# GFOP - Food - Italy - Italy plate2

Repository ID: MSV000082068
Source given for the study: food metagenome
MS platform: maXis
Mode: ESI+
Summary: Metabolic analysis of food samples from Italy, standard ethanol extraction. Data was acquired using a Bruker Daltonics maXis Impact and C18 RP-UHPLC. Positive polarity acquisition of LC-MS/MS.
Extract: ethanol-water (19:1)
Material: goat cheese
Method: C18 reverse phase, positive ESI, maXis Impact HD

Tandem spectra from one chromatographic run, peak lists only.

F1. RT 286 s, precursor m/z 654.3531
227.1001 100
573.3436 75
199.1056 43
326.1673 28
491.2445 26
574.3463 25
265.1517 23
166.0843 22
502.3078 18
545.3486 17
335.7020 16
120.0795 14
70.0656 13
228.1031 13
474.3130 12
217.1313 10
298.1724 10
245.1251 9
492.2478 8
259.1522 7
287.1474 7
403.2408 7
485.2816 7
336.2037 7
457.7617 6
522.2809 6
556.3160 6
375.2461 6

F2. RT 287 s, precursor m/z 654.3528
227.1002 100
573.3434 65
199.1055 40
326.1666 28
491.2435 23
574.3481 21
265.1515 20
166.0850 20
502.3075 16
335.7014 16
70.0653 16
545.3488 14
120.0793 14
474.3154 12
228.1036 11
217.1317 11
259.1532 9
485.2800 8
245.1256 7
492.2472 7
72.0815 7
403.2419 7
556.3190 6
298.1726 6
386.2142 6
287.1513 6
375.2454 6
287.1732 6

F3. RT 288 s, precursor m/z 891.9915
891.9916 100
292.1258 96
421.1671 69
136.0741 50
342.2347 40
181.0952 33
681.4102 32
681.9120 24
730.3672 20
169.1317 20
197.1262 18
275.0996 16
293.1284 15
422.1693 14
183.1471 13
682.4141 13
211.1419 13
617.2863 12
258.1052 12
264.1312 10
745.9297 10
310.2095 10
746.4315 9
404.1400 8
731.3724 8
787.3879 8
518.2174 8
826.4462 8

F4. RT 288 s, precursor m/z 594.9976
136.0741 100
292.1266 64
181.0951 58
421.1662 34
169.1318 31
183.1468 26
197.1270 25
473.2696 21
275.0991 19
70.0657 19
132.1008 17
86.0954 12
137.0777 12
258.1042 11
230.1115 11
293.1275 11
342.2344 10
211.1423 10
422.1745 9
264.1319 9
155.0788 7
518.2169 7
376.2187 7
296.1919 7
217.1315 7
496.7975 6
258.0735 6
310.2076 6

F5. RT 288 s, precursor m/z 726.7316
244.1633 100
230.1102 74
296.1933 58
583.3184 49
197.1252 45
331.1579 42
227.1003 34
626.3405 31
455.2595 30
342.1761 29
435.7369 28
169.1322 24
119.0805 24
627.3134 23
397.2380 22
340.1815 22
528.2427 20
707.3972 20
395.2597 20
298.1738 19
527.2741 19
411.7352 18
599.3128 18
245.1678 18
245.1271 17
608.3329 16
584.3213 16
496.3094 16

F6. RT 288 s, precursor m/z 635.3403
229.1518 100
583.3169 100
136.0746 66
150.0565 57
86.0964 55
227.0992 55
199.1780 53
171.1483 52
292.1252 50
455.2623 43
70.0657 40
342.1783 35
199.1067 35
227.1728 35
584.3162 34
263.1396 33
169.1304 33
258.1058 26
181.0952 25
489.2331 23
421.1707 22
245.1264 21
230.1567 19
472.2839 19
405.2074 18
217.1299 18
199.1418 18
120.0799 17

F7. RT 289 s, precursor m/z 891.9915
292.1259 100
891.9908 68
136.0743 66
421.1672 66
181.0954 42
342.2344 40
681.4092 26
681.9108 23
169.1322 22
197.1266 21
275.0991 21
211.1422 18
258.1067 15
730.3668 15
293.1296 14
183.1470 14
422.1707 14
310.2087 12
617.2852 12
264.1314 11
404.1418 10
745.9335 10
746.4306 8
343.2388 8
682.4106 8
137.0767 8
326.1686 8
826.4420 7

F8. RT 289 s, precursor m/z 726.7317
244.1627 100
230.1106 74
197.1265 57
296.1941 41
583.3158 38
342.1763 31
331.1574 30
169.1310 30
626.3430 27
227.0995 27
455.2623 24
119.0800 23
435.7370 22
298.1730 21
245.1256 21
395.2596 21
217.1325 20
397.2393 18
584.3196 18
627.3074 17
340.1803 17
707.4020 17
199.1059 17
120.0801 17
427.2665 16
472.2843 15
528.2425 15
297.1960 15

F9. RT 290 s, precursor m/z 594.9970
136.0738 100
292.1255 58
473.2676 35
181.0947 31
421.1681 26
169.1309 25
183.1463 25
70.0655 19
132.1010 18
197.1269 17
86.0954 14
245.1277 14
230.1099 14
296.1941 14
293.1281 12
376.2185 11
275.0995 10
404.1474 9
211.1437 9
217.1282 7
410.2454 7
188.0688 7
182.0968 7
510.7995 7
258.0774 7
120.0797 6
258.1059 6
279.1689 6

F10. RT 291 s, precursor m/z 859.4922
859.4926 100
258.1053 82
230.1108 71
169.1315 70
731.4455 59
197.1269 59
730.9429 57
850.4854 55
441.3013 52
231.1684 51
240.0954 48
850.9935 47
437.1992 46
615.8591 33
851.4841 31
212.1015 29
731.9463 29
409.2026 28
616.3647 28
454.2249 26
355.1580 26
310.2097 25
567.3062 25
324.2236 23
211.1421 22
195.0742 21
436.2128 21
672.9059 21

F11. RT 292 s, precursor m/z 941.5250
292.1258 100
941.5244 98
421.1665 77
136.0743 57
181.0952 34
441.3016 32
730.3677 25
730.9440 21
231.1674 20
825.9406 19
731.4437 18
275.0989 18
169.1316 17
422.1698 17
826.4430 17
211.1423 17
197.1259 17
615.8643 16
617.2841 16
293.1286 15
882.9854 15
258.1053 14
882.4846 14
310.2087 13
183.1471 11
324.2237 11
616.3643 10
264.1320 9

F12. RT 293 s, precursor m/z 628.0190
136.0741 100
292.1255 74
181.0946 48
231.1676 33
86.0962 32
421.1665 31
169.1315 27
183.1466 19
197.1264 18
258.1044 16
275.0980 15
70.0655 13
137.0778 12
249.1564 12
293.1292 11
264.1321 9
118.0850 9
422.1686 9
510.7961 9
211.1412 8
617.2821 8
241.0797 7
598.8179 7
155.0786 6
534.2484 6
310.2097 6
227.0992 6
404.1429 6

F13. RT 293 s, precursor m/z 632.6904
136.0742 100
249.1571 55
292.1251 34
405.2084 34
183.1475 32
169.1319 31
258.1063 31
534.2476 27
277.1506 27
86.0955 22
181.0958 19
197.1258 18
70.0657 18
132.1012 17
230.1101 17
342.2360 16
101.0696 15
211.1417 13
250.1575 12
626.3721 11
421.1664 11
310.2094 10
355.1582 9
406.2133 8
137.0760 8
313.6858 8
212.1011 8
155.0797 8

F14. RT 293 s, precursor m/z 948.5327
948.5329 100
405.2083 60
534.2496 57
258.1049 45
342.2348 39
249.1571 36
277.1519 22
681.4089 21
101.0704 19
681.9117 18
421.1682 18
292.1255 18
136.0742 17
535.2538 16
843.4484 15
406.2099 15
211.1422 13
197.1259 13
730.3670 12
169.1319 12
183.1468 11
230.1110 11
506.2549 11
809.9551 8
799.4707 8
682.4141 8
844.4553 8
882.9874 8

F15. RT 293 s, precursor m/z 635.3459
136.0738 100
249.1578 48
169.1322 30
183.1470 27
292.1277 26
258.1056 25
181.0957 22
405.2082 21
86.0960 20
70.0657 20
534.2471 18
277.1522 17
132.1011 15
101.0695 15
197.1255 14
211.1428 13
421.1666 13
230.1112 12
342.2360 12
137.0782 10
338.1288 8
241.0767 8
84.0444 7
410.2481 7
626.3686 7
535.2554 7
355.1587 7
313.6893 7

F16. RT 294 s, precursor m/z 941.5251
941.5245 100
292.1259 71
421.1669 55
136.0744 38
441.3021 25
181.0954 25
730.3686 18
730.9435 18
731.4458 17
825.9429 15
231.1680 13
422.1698 12
617.2844 12
197.1266 12
826.4445 12
293.1290 12
169.1319 11
275.1003 11
882.9856 11
882.4842 11
258.1061 11
211.1418 10
310.2088 8
615.8639 8
183.1468 8
795.4641 8
731.9477 8
324.2251 8

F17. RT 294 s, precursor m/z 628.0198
136.0740 100
292.1255 76
181.0951 56
231.1679 42
421.1671 35
86.0961 30
169.1320 26
197.1264 22
258.1061 17
275.0987 15
183.1474 14
70.0660 12
293.1298 11
118.0854 10
510.7950 10
137.0772 9
264.1311 8
422.1702 8
617.2845 7
598.8157 7
310.2083 7
211.1417 7
232.1720 7
393.2199 6
280.1622 6
258.0753 6
404.1398 6
410.2463 6

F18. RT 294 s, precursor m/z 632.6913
136.0742 100
292.1248 36
181.0958 33
249.1564 16
183.1465 15
86.0965 14
137.0767 14
258.1074 13
197.1254 13
169.1315 13
534.2467 12
405.2057 10
275.1004 10
70.0656 9
211.1402 8
421.1661 8
230.1119 8
147.0433 8
132.1010 7
264.1348 6
101.0693 5
293.1305 5
182.0974 5
241.0775 5
84.0457 5
231.1697 5
277.1496 5
587.3324 5

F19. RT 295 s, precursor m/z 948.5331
948.5344 100
405.2098 87
258.1052 73
534.2490 65
342.2344 63
249.1560 50
136.0747 43
292.1263 38
277.1517 34
101.0701 28
681.4115 26
535.2484 26
843.4523 24
681.9070 23
421.1664 22
730.3766 21
211.1400 21
197.1269 20
310.2070 20
183.1463 19
230.1091 13
810.4559 13
406.2084 13
506.2527 12
241.0788 12
169.1310 12
800.9533 11
882.4720 11

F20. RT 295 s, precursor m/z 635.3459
136.0742 100
181.0957 35
292.1260 28
169.1319 15
70.0653 10
137.0788 9
183.1482 9
86.0960 9
421.1655 8
197.1265 7
147.0434 6
241.0791 6
249.1594 6
258.1037 6
230.1135 5
129.0996 5
405.2195 5
120.0784 5
211.1401 5
275.1006 5
231.1707 5
534.2523 4
119.0485 4
612.8613 4
342.2331 4
367.2333 4
393.2226 4
199.1022 4

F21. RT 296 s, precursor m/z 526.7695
120.0797 100
227.0999 47
166.0852 31
217.1301 30
219.1468 29
245.1265 25
247.1385 22
199.1056 20
471.2168 16
121.0834 13
316.1581 12
318.1787 12
169.0956 10
326.1654 9
218.1359 8
70.0661 8
374.1712 7
472.2208 7
298.1725 7
141.0998 7
220.1480 6
265.1495 6
246.1256 6
72.0813 5
300.1671 5
491.2422 5
344.1934 4
167.0887 4

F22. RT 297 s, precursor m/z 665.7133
136.0742 100
249.1561 88
231.1674 64
86.0962 63
258.1051 62
405.2074 52
534.2519 43
277.1516 42
292.1253 39
169.1318 37
101.0701 29
183.1474 27
197.1268 27
230.1098 24
70.0658 24
421.1662 23
510.7988 16
118.0837 16
241.0782 14
181.0947 12
240.0942 12
278.1556 12
211.1417 12
511.2995 11
84.0445 11
310.2086 11
232.1705 11
497.3016 10

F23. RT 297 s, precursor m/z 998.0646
998.0657 100
534.2493 63
405.2086 56
258.1049 39
441.3022 29
249.1569 24
843.4490 21
277.1510 18
882.9882 18
730.9420 16
421.1664 15
535.2536 15
882.4821 15
730.3701 15
731.4433 14
136.0743 13
406.2112 13
939.5267 13
101.0697 13
231.1670 11
211.1420 11
292.1267 10
939.0267 10
197.1260 9
883.4870 9
844.4537 9
900.4678 9
940.0281 9

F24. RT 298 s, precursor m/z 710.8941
227.1000 100
686.4247 54
199.1056 37
491.2450 37
326.1671 31
265.1512 24
687.4312 21
392.2425 20
615.3921 17
166.0847 17
298.1729 13
228.1012 13
492.2453 12
578.8218 11
253.1626 11
217.1307 10
658.4332 10
471.2179 10
70.0653 10
516.3243 9
616.3951 8
245.1261 8
587.3941 8
392.7429 8
120.0796 7
400.2311 6
473.2303 6
579.3207 6

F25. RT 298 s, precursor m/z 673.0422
136.0740 100
249.1570 61
86.0960 26
292.1264 20
231.1686 17
258.1051 17
129.1017 16
405.2074 16
169.1317 14
277.1517 13
250.1610 13
197.1262 13
137.0774 11
181.0937 10
70.0644 9
101.0711 9
587.3360 8
534.2468 7
118.0875 7
212.0992 7
230.1139 7
241.0802 7
355.1588 7
421.1662 6
159.0905 6
574.9844 6
644.3779 6

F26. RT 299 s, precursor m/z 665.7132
249.1570 100
136.0740 93
231.1674 90
86.0959 64
405.2086 62
258.1049 58
169.1318 47
277.1512 46
534.2502 43
101.0708 35
197.1262 33
183.1473 32
292.1253 32
230.1107 29
70.0659 25
211.1410 22
421.1670 20
241.0782 19
118.0859 18
250.1592 18
406.2098 16
181.0944 16
240.0945 14
310.2088 13
510.7944 12
232.1723 12
355.1576 11
535.2504 11

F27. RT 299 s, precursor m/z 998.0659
998.0662 100
534.2492 57
405.2085 54
258.1053 36
441.3024 29
249.1568 24
277.1519 20
730.9435 18
843.4509 18
535.2523 17
730.3667 15
731.4454 13
406.2118 13
421.1668 13
882.9844 13
882.4822 12
292.1251 12
101.0705 12
136.0744 12
506.2547 11
939.5274 10
230.1111 10
939.0248 9
231.1677 9
844.4521 8
197.1265 8
211.1418 8
900.4719 8

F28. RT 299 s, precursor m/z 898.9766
725.4101 100
583.3163 82
489.2317 80
227.0998 60
707.3991 41
726.4133 40
626.3431 39
230.1108 37
296.1939 37
340.1825 34
331.1577 34
395.2610 26
584.3186 26
455.2594 23
490.2352 21
708.3994 20
263.1394 19
197.1258 18
397.2399 17
809.4097 16
496.3071 16
199.1058 16
608.3329 15
527.2754 14
342.1776 14
430.2243 13
627.3458 12
298.1730 10

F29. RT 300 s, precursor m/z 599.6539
583.3168 100
230.1108 93
227.0997 84
197.1262 71
296.1936 69
331.1564 66
150.0567 64
245.1253 61
455.2610 59
342.1794 54
199.1062 48
217.1313 42
169.1319 42
584.3205 41
298.1721 37
263.1386 36
527.2760 34
120.0799 33
86.0973 30
472.2873 30
397.2386 28
358.2092 24
555.3227 24
486.2636 24
133.0297 23
427.2660 22
231.1136 19
119.0809 18

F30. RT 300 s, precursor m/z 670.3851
136.0741 100
199.1782 76
292.1255 65
227.1727 65
86.0963 48
183.1469 47
421.1665 43
647.3330 34
169.1315 33
258.1048 32
342.2347 32
181.0952 31
70.0654 30
132.1005 29
197.1265 28
211.1422 24
518.2910 21
390.2345 19
534.2496 19
405.2115 17
648.3334 16
407.2590 15
654.3628 14
275.0987 13
249.1560 13
230.1100 12
155.0793 12
293.1296 11

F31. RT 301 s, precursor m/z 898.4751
725.4103 100
489.2309 88
583.3173 86
227.0995 78
296.1938 48
230.1108 46
707.4002 44
726.4138 42
331.1575 39
340.1837 37
626.3428 37
455.2597 32
197.1261 31
584.3196 31
395.2598 29
263.1388 24
490.2341 21
342.1777 21
199.1051 20
608.3320 19
397.2405 18
708.3961 18
809.4094 17
527.2779 16
169.1321 16
496.3081 16
430.2246 16
555.3210 16

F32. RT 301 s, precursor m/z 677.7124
136.0742 100
199.1785 75
86.0955 52
129.0996 36
183.1460 31
227.1731 28
342.2351 20
217.1309 19
227.1020 19
169.1319 19
197.1272 19
70.0646 17
292.1239 15
226.1529 14
245.1298 14
284.1697 13
226.1186 13
199.1073 13
340.1591 13
200.1810 12
281.1210 12
249.1545 10
342.1835 10
509.3139 10
211.1446 10
101.0712 9
212.1006 9
266.1568 9

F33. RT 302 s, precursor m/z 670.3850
136.0743 100
199.1776 58
227.1724 56
292.1253 49
86.0960 39
183.1464 37
421.1675 27
132.1007 27
647.3312 26
70.0659 25
169.1327 24
197.1266 24
258.1035 24
181.0956 22
342.2348 17
211.1417 16
390.2334 13
245.1289 13
129.1014 12
654.3635 12
226.1545 12
648.3327 11
518.2944 10
275.0989 10
155.0805 10
228.1751 10
310.2115 9
264.1345 9

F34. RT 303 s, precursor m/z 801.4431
169.1310 100
437.1971 98
338.1311 79
409.2031 77
342.2349 66
183.1473 45
211.1415 39
197.1261 37
550.2779 34
438.2017 23
681.4100 17
607.3007 17
226.1516 17
711.3852 17
583.3517 15
170.1351 15
136.0742 14
681.9138 14
120.0800 14
173.1261 14
343.2384 14
410.2055 13
70.0661 13
129.0999 12
86.0954 12
310.2079 12
339.1345 11
799.4690 11

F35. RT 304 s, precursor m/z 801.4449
437.1968 100
169.1314 92
338.1306 74
409.2033 65
342.2339 60
183.1469 47
211.1411 41
197.1261 40
438.1989 28
550.2787 22
410.2076 18
681.9122 16
70.0661 15
86.0959 15
310.2091 15
136.0741 14
226.1530 14
170.1353 13
343.2359 12
681.4085 12
339.1335 12
607.2996 11
799.4717 11
583.3464 10
241.0772 10
410.2422 10
245.1246 10
551.2833 9

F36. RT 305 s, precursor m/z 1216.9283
730.9431 100
441.3017 82
1151.6777 71
957.5262 70
731.4436 66
1135.2720 62
1135.9513 61
1135.6149 61
919.8354 59
1152.6812 54
870.8135 51
995.2239 46
1094.6593 46
957.8623 44
786.9717 40
995.5585 40
957.1946 37
1136.2765 36
201.1188 35
231.1666 35
919.4977 34
197.1259 34
870.4813 33
731.9450 33
1049.5880 32
920.1669 32
169.1327 32
958.1932 31

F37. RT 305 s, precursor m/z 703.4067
231.1677 100
136.0741 95
227.1724 88
292.1255 78
199.1782 76
86.0962 57
421.1660 49
647.3304 44
183.1473 30
181.0945 30
258.1052 29
169.1316 28
390.2344 26
211.1408 25
518.2905 21
197.1263 21
534.2482 21
648.3334 19
70.0656 16
118.0856 16
683.3857 16
405.2099 16
407.2603 15
228.1753 14
441.3009 14
293.1286 14
232.1700 13
200.1811 12

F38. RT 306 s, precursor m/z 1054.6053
1054.6057 100
647.3312 52
292.1253 29
421.1665 29
227.1727 29
441.3012 25
518.2903 20
136.0743 19
648.3350 19
199.1783 16
534.2492 15
258.1051 14
390.2340 14
956.5310 13
939.5245 10
843.4486 10
619.3371 10
939.0232 10
730.9418 9
407.2603 8
405.2077 8
996.0661 8
211.1406 8
995.5660 7
731.4448 7
181.0945 7
519.2913 6
941.0234 6

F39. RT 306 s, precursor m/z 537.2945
136.0736 100
199.1792 30
227.1726 27
86.0963 23
169.1307 20
292.1264 20
181.0928 18
212.1035 10
249.1549 10
137.0768 10
480.7328 8
102.0530 8
421.1624 7
514.7644 7
84.0440 7
460.2370 7
147.0470 7
70.0676 6
518.2965 6
471.7227 6
507.2589 6
527.7632 5
458.2312 5
228.1765 5
167.0782 5
259.1076 5
515.7714 5
516.2654 5

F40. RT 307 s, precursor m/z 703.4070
136.0742 100
231.1678 87
86.0963 83
199.1772 81
227.1721 75
292.1258 73
421.1656 41
647.3315 35
181.0957 33
258.1045 33
183.1474 29
169.1319 29
390.2319 22
518.2885 20
197.1255 19
211.1418 18
70.0656 18
118.0848 16
683.3926 14
405.2112 14
249.1559 13
534.2509 13
293.1288 12
232.1709 12
407.2587 11
228.1748 11
230.1115 11
422.1718 11

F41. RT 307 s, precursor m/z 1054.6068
1054.6053 100
647.3318 74
292.1253 53
227.1728 49
421.1658 44
441.3013 39
136.0744 29
648.3344 27
518.2911 27
199.1785 25
390.2331 24
258.1055 23
534.2480 23
956.5280 16
843.4480 14
939.5280 14
407.2600 14
619.3351 14
231.1671 13
211.1409 12
442.3058 12
405.2090 11
996.0618 11
730.9445 11
324.2261 11
197.1245 10
731.4469 10
181.0951 10

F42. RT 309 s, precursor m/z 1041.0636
229.1517 100
340.1573 24
342.2334 17
453.2404 14
875.4549 13
869.9510 13
230.1549 11
566.3218 10
870.4490 9
613.3261 9
738.8846 7
876.4603 7
226.1157 6
870.9521 6
926.9960 5
926.4933 5
977.5266 5
739.3903 5
346.1742 5
794.4644 5
751.3597 4
341.1619 4
425.2467 4
263.1363 4
217.1325 4
312.1611 4
614.3293 3
813.4092 3

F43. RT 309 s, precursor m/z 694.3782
229.1519 100
340.1595 47
136.0744 24
226.1148 20
453.2419 20
613.3232 16
230.1547 16
129.1018 15
281.1194 15
403.1902 13
217.1324 13
566.3231 12
235.1410 12
299.1299 11
245.1272 11
70.0666 10
263.1348 10
585.3347 10
183.1460 10
425.2431 10
346.1709 10
614.3271 9
212.0975 9
567.3246 8
120.0775 8
211.1444 8
341.1594 8
86.0959 7

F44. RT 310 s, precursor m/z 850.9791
437.1975 100
169.1317 81
409.2030 61
338.1302 58
231.1675 52
441.3012 41
550.2801 34
183.1468 30
211.1416 30
438.2001 24
197.1254 22
324.2234 22
86.0964 21
607.2996 16
185.1616 16
442.3039 15
70.0658 14
410.2048 13
551.2830 13
339.1327 12
683.3900 11
630.8338 11
136.0727 11
679.3572 11
615.8602 10
631.3361 9
736.3987 9
461.7627 9

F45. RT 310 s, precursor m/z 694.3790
229.1518 100
340.1569 50
226.1151 23
613.3251 21
453.2383 21
235.1418 20
212.1013 16
230.1528 15
299.1308 15
136.0728 14
566.3197 12
183.1480 12
346.1707 11
425.2456 11
217.1318 10
70.0655 10
263.1346 9
403.1929 9
585.3336 9
86.0948 9
245.1257 8
312.1636 8
281.1223 8
412.2130 7
341.1563 7
614.3267 6
341.2129 6
454.2463 6

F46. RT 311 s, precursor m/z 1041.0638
229.1519 100
340.1566 21
342.2338 17
875.4527 14
453.2400 13
869.9477 13
230.1551 12
870.4514 12
613.3236 11
566.3224 9
738.8848 8
794.4686 7
226.1157 7
739.3837 7
870.9505 7
876.4573 6
864.4456 5
312.1627 5
977.5300 5
346.1703 5
425.2459 5
245.1235 5
813.4084 5
751.3664 5
926.9955 5
341.1604 4
926.4892 4
608.2991 4

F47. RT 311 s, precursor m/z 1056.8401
169.1316 100
197.1255 91
730.9421 90
310.2087 88
231.1670 79
136.0742 76
441.3013 69
731.4454 64
921.8265 59
292.1268 57
185.1630 57
213.1578 55
421.1662 52
922.1628 49
258.1059 47
921.5005 45
731.9416 38
985.0443 37
985.5428 37
922.4992 36
211.1417 34
744.0800 33
183.1467 31
86.0963 31
615.8609 31
120.0803 30
657.0328 29
672.4017 29

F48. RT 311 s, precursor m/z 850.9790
169.1310 100
185.1618 96
197.1261 63
231.1675 63
136.0735 54
86.0959 53
213.1565 53
437.1963 42
120.0787 40
441.3014 39
226.1156 38
310.2074 32
409.2014 30
211.1414 29
338.1325 24
741.9333 22
101.0691 22
292.1244 20
183.1475 20
70.0659 20
324.2235 18
354.2088 18
780.9088 18
550.2805 16
232.1714 16
742.4342 15
711.3834 15
72.0809 14

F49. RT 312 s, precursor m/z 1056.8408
197.1265 100
169.1316 93
310.2093 85
231.1674 76
136.0739 76
441.3032 72
730.9432 68
213.1577 66
292.1268 64
731.4469 56
185.1629 47
86.0967 47
921.8298 42
211.1422 42
421.1663 41
985.5486 38
258.1056 37
120.0797 36
921.4982 36
922.1624 35
731.9447 34
922.4946 30
615.8648 28
324.2240 28
743.7510 28
409.2757 27
354.2094 27
985.0419 27

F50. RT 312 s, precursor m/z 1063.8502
169.1314 100
310.2081 100
197.1257 85
441.2995 73
730.9401 69
231.1665 63
213.1569 56
731.4443 56
421.1671 53
185.1628 53
136.0745 46
292.1248 34
258.1034 34
931.5070 33
211.1421 33
753.4231 33
120.0796 32
731.9467 31
86.0963 31
931.1768 31
666.3698 31
999.5614 30
226.1160 27
753.0875 27
409.2762 26
367.2289 23
931.8359 22
615.8632 22

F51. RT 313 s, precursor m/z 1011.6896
719.3168 100
397.1607 90
231.1681 79
298.1720 76
323.1671 72
508.7475 65
441.3012 63
360.1638 59
408.6908 57
796.3822 56
269.1031 54
169.1316 54
120.0795 53
722.8502 51
136.0738 50
657.3292 50
183.1471 49
197.1251 49
730.9440 48
648.8224 48
648.3218 48
657.8309 46
796.8799 45
731.4426 45
280.1623 43
723.3514 43
181.0943 42
211.1418 42
